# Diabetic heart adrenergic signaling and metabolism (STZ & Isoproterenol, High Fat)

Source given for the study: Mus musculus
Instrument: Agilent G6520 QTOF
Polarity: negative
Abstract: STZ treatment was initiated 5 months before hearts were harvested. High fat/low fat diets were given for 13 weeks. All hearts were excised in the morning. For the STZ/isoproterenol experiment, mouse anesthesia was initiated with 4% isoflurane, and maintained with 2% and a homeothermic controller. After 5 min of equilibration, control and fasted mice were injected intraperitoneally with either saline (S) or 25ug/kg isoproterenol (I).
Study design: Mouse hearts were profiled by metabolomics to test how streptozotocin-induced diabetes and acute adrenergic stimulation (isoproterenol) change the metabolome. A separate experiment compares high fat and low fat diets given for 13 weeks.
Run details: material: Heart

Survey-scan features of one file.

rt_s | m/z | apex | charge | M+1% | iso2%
1118 | 418.240 | 8.7e2 | - | - | -
1118 | 290.910 | 8.6e2 | - | - | -
1118 | 275.106 | 8.5e2 | - | - | -
1118 | 217.106 | 8.3e2 | - | - | -
1118 | 531.296 | 7.4e2 | - | - | -
1119 | 255.234 | 1.0e3 | - | - | -
1119 | 259.926 | 1.0e3 | - | - | -
1119 | 396.864 | 9.5e2 | - | - | -
1120 | 959.973 | 1.3e3 | - | - | -
1120 | 116.030 | 8.7e2 | - | - | -
1120 | 475.303 | 8.4e2 | - | - | -
1122 | 504.311 | 9.7e2 | - | - | -
1123 | 196.919 | 1.5e3 | - | - | -
1123 | 435.292 | 1.5e3 | - | - | -
1123 | 450.321 | 1.3e3 | - | - | -
1123 | 416.285 | 9.5e2 | - | - | -
1123 | 155.959 | 9.0e2 | - | - | -
1123 | 289.074 | 8.1e2 | - | - | -
1123 | 195.046 | 7.3e2 | - | - | -
1124 | 122.981 | 1.3e3 | - | - | -
1124 | 136.906 | 7.6e2 | - | - | -
1125 | 173.971 | 1.5e3 | - | - | -
1125 | 279.054 | 9.0e2 | - | - | -
1125 | 159.026 | 7.8e2 | - | - | -
1125 | 278.170 | 7.2e2 | - | - | -
1126 | 313.983 | 1.3e3 | - | - | -
1126 | 240.021 | 1.1e3 | - | - | -
1126 | 392.959 | 1.1e3 | - | - | -
1126 | 464.286 | 8.1e2 | - | - | -
1126 | 255.249 | 7.9e2 | - | - | -
1126 | 59.025 | 7.5e2 | - | - | -
1126 | 297.836 | 7.3e2 | - | - | -
1126 | 321.207 | 7.2e2 | - | - | -
1127 | 476.344 | 1.4e3 | - | - | -
1127 | 136.039 | 1.3e3 | - | - | -
1127 | 423.289 | 1.2e3 | - | - | -
1127 | 396.878 | 1.1e3 | - | - | -
1127 | 491.280 | 1.0e3 | - | - | -
1127 | 364.253 | 9.9e2 | - | - | -
1128 | 488.295 | 1.6e3 | - | - | -
1128 | 696.151 | 1.4e3 | 1 | 33 | -
1128 | 312.920 | 1.3e3 | - | - | -
1128 | 444.256 | 7.8e2 | - | - | -
1128 | 177.056 | 7.4e2 | - | - | -
1128 | 532.321 | 7.2e2 | - | - | -
1128 | 147.040 | 7.1e2 | - | - | -
1129 | 176.058 | 1.2e3 | - | - | -
1130 | 418.242 | 7.4e2 | - | - | -
1130 | 290.920 | 6.9e2 | - | - | -
1131 | 477.279 | 1.2e3 | - | - | -
1131 | 459.311 | 1.0e3 | - | - | -
1131 | 603.964 | 7.9e2 | - | - | -
1132 | 309.108 | 9.8e2 | - | - | -
1133 | 147.031 | 8.2e2 | - | - | -
1134 | 698.124 | 1.1e3 | - | - | -
1134 | 416.277 | 8.8e2 | - | - | -
1134 | 329.096 | 7.9e2 | - | - | -
1134 | 275.110 | 7.8e2 | - | - | -
1134 | 470.257 | 7.8e2 | - | - | -
1134 | 215.919 | 7.3e2 | - | - | -
1134 | 431.282 | 7.1e2 | - | - | -
1134 | 173.079 | 7.1e2 | - | - | -
1135 | 294.895 | 1.1e3 | - | - | -
1135 | 347.213 | 8.2e2 | - | - | -
1135 | 673.361 | 7.8e2 | - | - | -
1135 | 499.281 | 7.7e2 | - | - | -
1135 | 346.882 | 7.1e2 | - | - | -
1135 | 365.230 | 6.9e2 | - | - | -
1136 | 176.047 | 1.4e3 | - | - | -
1136 | 339.035 | 1.2e3 | - | - | -
1136 | 828.992 | 7.9e2 | - | - | -
1136 | 253.015 | 7.8e2 | - | - | -
1137 | 501.270 | 1.1e3 | - | - | -
1137 | 418.236 | 9.3e2 | - | - | -
1137 | 515.281 | 8.4e2 | - | - | -
1137 | 637.349 | 7.6e2 | - | - | -
1137 | 448.271 | 7.4e2 | - | - | -
1138 | 211.080 | 1.2e3 | - | - | -
1138 | 477.271 | 1.2e3 | - | - | -
1138 | 327.018 | 1.2e3 | - | - | -
1138 | 416.273 | 1.1e3 | - | - | -
1138 | 249.039 | 9.7e2 | - | - | -
1138 | 444.248 | 9.5e2 | - | - | -
1138 | 432.267 | 7.3e2 | - | - | -
1138 | 196.996 | 6.9e2 | - | - | -
1138 | 474.282 | 6.8e2 | - | - | -
1139 | 462.274 | 1.6e3 | - | - | -
1139 | 490.293 | 9.1e2 | - | - | -
1139 | 517.288 | 7.4e2 | - | - | -
1139 | 260.922 | 7.2e2 | - | - | -
1139 | 261.127 | 7.0e2 | - | - | -
1140 | 130.994 | 1.1e3 | - | - | -
1140 | 475.294 | 9.0e2 | - | - | -
1141 | 423.277 | 1.5e3 | - | - | -
1141 | 192.991 | 1.3e3 | - | - | -
1141 | 78.961 | 1.0e3 | - | - | -
1141 | 238.981 | 9.2e2 | - | - | -
1142 | 192.988 | 1.4e3 | - | - | -
1142 | 248.981 | 1.3e3 | - | - | -
1142 | 306.992 | 7.8e2 | - | - | -
1143 | 445.283 | 8.2e2 | - | - | -
1144 | 476.335 | 1.3e3 | - | - | -
1144 | 188.982 | 1.1e3 | - | - | -
1145 | 316.981 | 1.1e3 | - | - | -
1145 | 207.018 | 1.1e3 | - | - | -
1145 | 168.987 | 7.6e2 | - | - | -
1146 | 289.912 | 1.5e3 | - | - | -
1146 | 199.001 | 1.4e3 | - | - | -
1146 | 364.239 | 1.1e3 | - | - | -
1146 | 346.994 | 1.1e3 | - | - | -
1146 | 367.012 | 8.2e2 | - | - | -
1146 | 93.035 | 7.9e2 | - | - | -
1146 | 792.131 | 7.7e2 | - | - | -
1147 | 792.140 | 9.6e2 | - | - | -
1147 | 822.105 | 8.6e2 | - | - | -
1147 | 465.251 | 7.8e2 | - | - | -
1147 | 499.273 | 7.1e2 | - | - | -
1148 | 450.313 | 1.3e3 | - | - | -
1148 | 504.297 | 1.1e3 | - | - | -
1148 | 635.357 | 1.1e3 | - | - | -
1149 | 448.272 | 7.2e2 | - | - | -
1150 | 345.089 | 1.1e3 | - | - | -
1150 | 211.932 | 9.3e2 | - | - | -
1150 | 260.922 | 7.8e2 | - | - | -
1150 | 235.924 | 6.9e2 | - | - | -
1151 | 418.242 | 6.8e2 | - | - | -
1152 | 513.296 | 7.8e2 | - | - | -
1152 | 215.915 | 7.1e2 | - | - | -
1153 | 499.285 | 7.6e2 | - | - | -
1154 | 216.913 | 9.5e2 | - | - | -
1155 | 195.905 | 8.4e2 | - | - | -
1156 | 176.899 | 1.4e3 | - | - | -
1156 | 501.262 | 1.0e3 | - | - | -
1156 | 195.909 | 8.7e2 | - | - | -
1156 | 365.232 | 6.9e2 | - | - | -
1157 | 156.946 | 1.4e3 | - | - | -
1157 | 249.039 | 8.8e2 | - | - | -
1158 | 330.921 | 8.5e2 | - | - | -
1158 | 285.095 | 7.3e2 | - | - | -
1159 | 314.906 | 1.0e3 | - | - | -
1159 | 297.824 | 7.9e2 | - | - | -
1159 | 278.156 | 7.6e2 | - | - | -
1160 | 309.105 | 1.4e3 | - | - | -
1160 | 365.909 | 8.6e2 | - | - | -
1160 | 313.911 | 8.4e2 | - | - | -
1160 | 318.263 | 7.1e2 | - | - | -
1161 | 491.269 | 1.2e3 | - | - | -
1161 | 192.960 | 8.1e2 | - | - | -
1161 | 673.360 | 7.6e2 | - | - | -
1162 | 138.987 | 9.8e2 | - | - | -
1162 | 88.990 | 7.9e2 | - | - | -
1162 | 418.235 | 7.6e2 | - | - | -
1163 | 290.938 | 1.2e3 | - | - | -
1163 | 197.959 | 1.1e3 | - | - | -
1163 | 490.299 | 9.4e2 | - | - | -
1164 | 309.101 | 1.0e3 | - | - | -
1164 | 444.243 | 9.2e2 | - | - | -
1164 | 603.960 | 6.9e2 | - | - | -
1165 | 515.290 | 9.2e2 | - | - | -
1165 | 475.298 | 9.2e2 | - | - | -
1165 | 208.069 | 7.9e2 | - | - | -
1165 | 499.279 | 7.1e2 | - | - | -
1165 | 465.257 | 7.0e2 | - | - | -
1166 | 250.986 | 8.0e2 | - | - | -
1167 | 345.091 | 1.1e3 | - | - | -
1167 | 504.299 | 1.1e3 | - | - | -
1167 | 259.920 | 9.8e2 | - | - | -
1167 | 517.286 | 8.6e2 | - | - | -
1167 | 195.033 | 7.1e2 | - | - | -
1168 | 352.860 | 1.3e3 | 1 | 24 | -
1168 | 455.101 | 8.6e2 | - | - | -
1168 | 138.939 | 8.0e2 | - | - | -
1169 | 505.284 | 8.5e2 | - | - | -
1170 | 339.036 | 9.3e2 | - | - | -
1170 | 283.265 | 8.7e2 | - | - | -
1170 | 442.868 | 7.9e2 | - | - | -
1171 | 442.863 | 7.8e2 | - | - | -
1171 | 404.233 | 7.6e2 | - | - | -
1171 | 215.915 | 7.2e2 | - | - | -
1172 | 59.016 | 1.2e3 | - | - | -
1172 | 290.910 | 1.1e3 | - | - | -
1172 | 274.054 | 1.1e3 | - | - | -
1172 | 419.270 | 8.9e2 | - | - | -
1172 | 260.921 | 8.9e2 | - | - | -
1172 | 346.879 | 7.8e2 | - | - | -
1172 | 255.235 | 7.1e2 | - | - | -
1174 | 275.105 | 8.8e2 | - | - | -
1174 | 637.355 | 7.9e2 | - | - | -
1174 | 235.922 | 7.3e2 | - | - | -
1174 | 141.017 | 6.9e2 | - | - | -
1175 | 263.010 | 1.1e3 | - | - | -
1175 | 195.912 | 8.3e2 | - | - | -
1175 | 505.278 | 6.8e2 | - | - | -
1177 | 416.270 | 1.1e3 | - | - | -
1177 | 477.270 | 1.1e3 | - | - | -
1178 | 473.281 | 1.4e3 | - | - | -
1178 | 335.904 | 1.0e3 | - | - | -
1179 | 347.212 | 6.9e2 | - | - | -
1180 | 406.017 | 1.2e3 | - | - | -
1180 | 249.036 | 8.4e2 | - | - | -
1181 | 134.048 | 7.9e2 | - | - | -
1181 | 278.155 | 7.5e2 | - | - | -
1182 | 424.033 | 1.1e3 | - | - | -
1182 | 419.033 | 8.3e2 | - | - | -
1183 | 327.022 | 1.1e3 | - | - | -
1184 | 475.295 | 8.0e2 | - | - | -
1184 | 278.152 | 7.2e2 | - | - | -
1185 | 177.041 | 1.0e3 | - | - | -
1186 | 473.280 | 1.2e3 | - | - | -
1186 | 603.964 | 7.2e2 | - | - | -
1187 | 263.007 | 1.3e3 | - | - | -
1187 | 444.241 | 1.1e3 | - | - | -
1187 | 230.917 | 1.0e3 | - | - | -
1187 | 476.329 | 9.6e2 | - | - | -
1187 | 1010.008 | 7.6e2 | - | - | -
1188 | 259.922 | 1.1e3 | - | - | -
1189 | 409.281 | 9.0e2 | - | - | -
1190 | 448.274 | 7.9e2 | - | - | -
1190 | 617.347 | 7.1e2 | - | - | -
1191 | 116.962 | 1.5e3 | - | - | -
1191 | 255.233 | 8.4e2 | - | - | -
1191 | 299.822 | 7.0e2 | - | - | -
1191 | 445.269 | 6.9e2 | - | - | -
1192 | 501.268 | 1.4e3 | - | - | -
1192 | 311.909 | 1.2e3 | - | - | -
1193 | 450.314 | 1.2e3 | - | - | -
1193 | 365.229 | 8.1e2 | - | - | -
1194 | 477.278 | 9.9e2 | - | - | -
1194 | 297.824 | 9.3e2 | - | - | -
1194 | 513.297 | 9.1e2 | - | - | -
1194 | 249.037 | 8.0e2 | - | - | -
1194 | 418.238 | 7.5e2 | - | - | -
1195 | 419.278 | 9.8e2 | - | - | -
1195 | 517.280 | 8.1e2 | - | - | -
1195 | 318.887 | 7.0e2 | - | - | -
1196 | 337.901 | 1.3e3 | - | - | -
1197 | 289.911 | 1.5e3 | - | - | -
1197 | 490.292 | 9.6e2 | - | - | -
1197 | 635.356 | 9.5e2 | - | - | -
1197 | 112.938 | 7.9e2 | - | - | -
1198 | 235.925 | 1.0e3 | - | - | -
1198 | 465.257 | 8.3e2 | - | - | -
1198 | 691.976 | 7.3e2 | - | - | -
1199 | 278.156 | 7.5e2 | - | - | -
1200 | 504.297 | 9.2e2 | - | - | -
1201 | 274.051 | 1.0e3 | - | - | -
1201 | 505.277 | 8.7e2 | - | - | -
1201 | 211.081 | 7.9e2 | - | - | -
1201 | 515.279 | 7.7e2 | - | - | -
1202 | 274.054 | 9.2e2 | - | - | -
1202 | 138.940 | 8.8e2 | - | - | -
1202 | 176.897 | 8.0e2 | - | - | -
1202 | 367.888 | 7.1e2 | - | - | -
1203 | 491.262 | 8.8e2 | - | - | -
1203 | 635.365 | 6.9e2 | - | - | -
1204 | 235.922 | 8.0e2 | - | - | -
1204 | 211.934 | 7.6e2 | - | - | -
1206 | 711.941 | 7.7e2 | - | - | -
1206 | 304.170 | 7.6e2 | - | - | -
1206 | 176.924 | 7.3e2 | - | - | -
1207 | 477.268 | 1.3e3 | - | - | -
1207 | 215.914 | 8.1e2 | - | - | -
1207 | 397.862 | 7.9e2 | - | - | -
1207 | 216.916 | 6.9e2 | - | - | -
1208 | 176.047 | 1.2e3 | - | - | -
1208 | 339.037 | 8.2e2 | - | - | -
1210 | 233.060 | 1.3e3 | - | - | -
1210 | 450.307 | 1.1e3 | - | - | -
1210 | 504.303 | 9.2e2 | - | - | -
1211 | 314.906 | 1.0e3 | - | - | -
1211 | 345.088 | 9.7e2 | - | - | -
1212 | 462.274 | 1.4e3 | - | - | -
1212 | 346.878 | 9.0e2 | 3 | 75 | -
1212 | 828.991 | 7.3e2 | - | - | -
1213 | 442.868 | 1.1e3 | - | - | -
1213 | 491.269 | 1.0e3 | - | - | -
1214 | 365.892 | 1.2e3 | - | - | -
1214 | 250.981 | 9.3e2 | - | - | -
1215 | 260.920 | 1.1e3 | - | - | -
1215 | 515.285 | 9.7e2 | - | - | -
1215 | 635.358 | 9.5e2 | - | - | -
1215 | 409.281 | 7.0e2 | - | - | -
1215 | 617.351 | 6.9e2 | - | - | -
1217 | 275.110 | 9.0e2 | - | - | -
1217 | 465.261 | 8.0e2 | - | - | -
1217 | 502.267 | 7.0e2 | - | - | -
1218 | 440.872 | 1.0e3 | - | - | -
1219 | 370.871 | 1.5e3 | - | - | -
1219 | 176.897 | 1.1e3 | - | - | -
1219 | 197.958 | 7.2e2 | - | - | -
1220 | 330.921 | 9.6e2 | - | - | -
1220 | 346.881 | 8.2e2 | - | - | -
1220 | 691.979 | 7.4e2 | - | - | -
1220 | 380.905 | 7.2e2 | - | - | -
1221 | 459.310 | 9.5e2 | - | - | -
1221 | 490.289 | 7.4e2 | - | - | -
1222 | 473.277 | 1.1e3 | - | - | -
1222 | 339.035 | 9.8e2 | - | - | -
1223 | 352.859 | 1.3e3 | - | - | -
1223 | 259.925 | 1.2e3 | - | - | -
1223 | 250.983 | 8.2e2 | - | - | -
1224 | 116.930 | 1.1e3 | - | - | -
1224 | 255.234 | 8.8e2 | - | - | -
1224 | 253.018 | 7.1e2 | - | - | -
1226 | 530.324 | 8.0e2 | - | - | -
1227 | 477.273 | 1.1e3 | - | - | -
1228 | 290.909 | 1.4e3 | - | - | -
1228 | 327.021 | 9.2e2 | - | - | -
1229 | 330.927 | 8.4e2 | - | - | -
1229 | 274.055 | 8.3e2 | - | - | -
1231 | 337.901 | 1.4e3 | - | - | -
1231 | 473.282 | 1.2e3 | - | - | -
1231 | 432.268 | 8.2e2 | - | - | -
1231 | 418.240 | 8.1e2 | - | - | -
1231 | 1040.037 | 7.5e2 | - | - | -
1232 | 505.280 | 1.0e3 | - | - | -
1232 | 491.262 | 9.9e2 | - | - | -
1232 | 138.943 | 9.4e2 | - | - | -
1232 | 444.244 | 9.4e2 | - | - | -
1233 | 259.923 | 1.4e3 | - | - | -
1234 | 174.061 | 1.0e3 | - | - | -
1234 | 138.940 | 9.0e2 | - | - | -
1234 | 459.309 | 8.7e2 | - | - | -
1234 | 270.908 | 8.6e2 | - | - | -
1234 | 275.110 | 7.2e2 | - | - | -
1235 | 249.038 | 7.7e2 | - | - | -
1235 | 465.252 | 7.1e2 | - | - | -
1236 | 477.277 | 1.1e3 | - | - | -
1236 | 450.312 | 9.7e2 | 1 | 41 | -
1236 | 404.236 | 7.4e2 | - | - | -
1236 | 505.288 | 7.3e2 | - | - | -
1236 | 346.882 | 6.9e2 | - | - | -
1237 | 290.905 | 1.2e3 | - | - | -
1237 | 235.925 | 1.0e3 | - | - | -
1238 | 420.011 | 1.1e3 | - | - | -
1238 | 440.031 | 1.0e3 | - | - | -
1239 | 276.934 | 7.9e2 | - | - | -
1240 | 350.860 | 1.3e3 | - | - | -
1241 | 364.241 | 8.3e2 | - | - | -
1242 | 416.274 | 9.9e2 | - | - | -
1242 | 440.871 | 9.0e2 | - | - | -
1242 | 211.079 | 8.3e2 | - | - | -
1244 | 581.368 | 1.2e3 | - | - | -
1245 | 473.278 | 1.0e3 | - | - | -
1245 | 159.894 | 8.6e2 | - | - | -
1245 | 276.930 | 8.3e2 | - | - | -
1246 | 475.297 | 8.5e2 | - | - | -
1247 | 192.912 | 1.0e3 | - | - | -
1247 | 275.105 | 8.8e2 | - | - | -
1247 | 442.865 | 7.5e2 | - | - | -
1248 | 259.921 | 1.4e3 | - | - | -
1248 | 195.033 | 8.7e2 | - | - | -
1248 | 515.286 | 7.8e2 | - | - | -
1249 | 477.269 | 1.1e3 | - | - | -
1249 | 255.235 | 6.8e2 | - | - | -
1250 | 416.271 | 8.1e2 | - | - | -
1251 | 318.887 | 9.4e2 | - | - | -
1252 | 330.923 | 1.1e3 | - | - | -
1253 | 418.230 | 7.1e2 | - | - | -
1254 | 488.286 | 1.3e3 | - | - | -
1254 | 459.301 | 7.7e2 | - | - | -
1254 | 211.076 | 7.3e2 | - | - | -
1254 | 120.036 | 7.3e2 | - | - | -
1255 | 156.947 | 1.5e3 | - | - | -
1255 | 491.264 | 8.8e2 | - | - | -
1255 | 395.868 | 8.0e2 | - | - | -
1256 | 318.147 | 6.9e2 | - | - | -
1257 | 404.233 | 6.9e2 | - | - | -
1257 | 346.881 | 6.9e2 | - | - | -
1258 | 270.897 | 1.2e3 | - | - | -
1258 | 416.271 | 7.7e2 | - | - | -
1258 | 316.883 | 7.6e2 | - | - | -
1260 | 444.243 | 7.5e2 | - | - | -
1261 | 491.271 | 8.9e2 | - | - | -
1261 | 278.155 | 7.5e2 | - | - | -
1263 | 297.824 | 1.1e3 | - | - | -
1263 | 476.329 | 7.6e2 | - | - | -
1263 | 490.294 | 7.5e2 | - | - | -
1264 | 435.282 | 1.4e3 | - | - | -
1264 | 501.268 | 1.1e3 | - | - | -
1265 | 275.108 | 9.4e2 | - | - | -
1265 | 505.279 | 9.3e2 | - | - | -
1265 | 1005.009 | 7.6e2 | - | - | -
1265 | 406.247 | 6.9e2 | - | - | -
1266 | 503.279 | 1.4e3 | - | - | -
1266 | 959.975 | 9.0e2 | - | - | -
1267 | 146.029 | 8.7e2 | - | - | -
1268 | 325.022 | 1.2e3 | - | - | -
1268 | 617.353 | 7.0e2 | - | - | -
1269 | 450.313 | 8.9e2 | - | - | -
1269 | 137.937 | 7.4e2 | - | - | -
1269 | 347.211 | 6.8e2 | - | - | -
1270 | 504.305 | 8.2e2 | - | - | -
1270 | 345.092 | 7.2e2 | - | - | -
1270 | 418.239 | 7.0e2 | - | - | -
1271 | 290.909 | 1.1e3 | - | - | -
1271 | 176.923 | 8.7e2 | - | - | -
1271 | 1040.039 | 7.1e2 | - | - | -
1271 | 459.307 | 6.9e2 | - | - | -
1274 | 275.106 | 8.1e2 | - | - | -
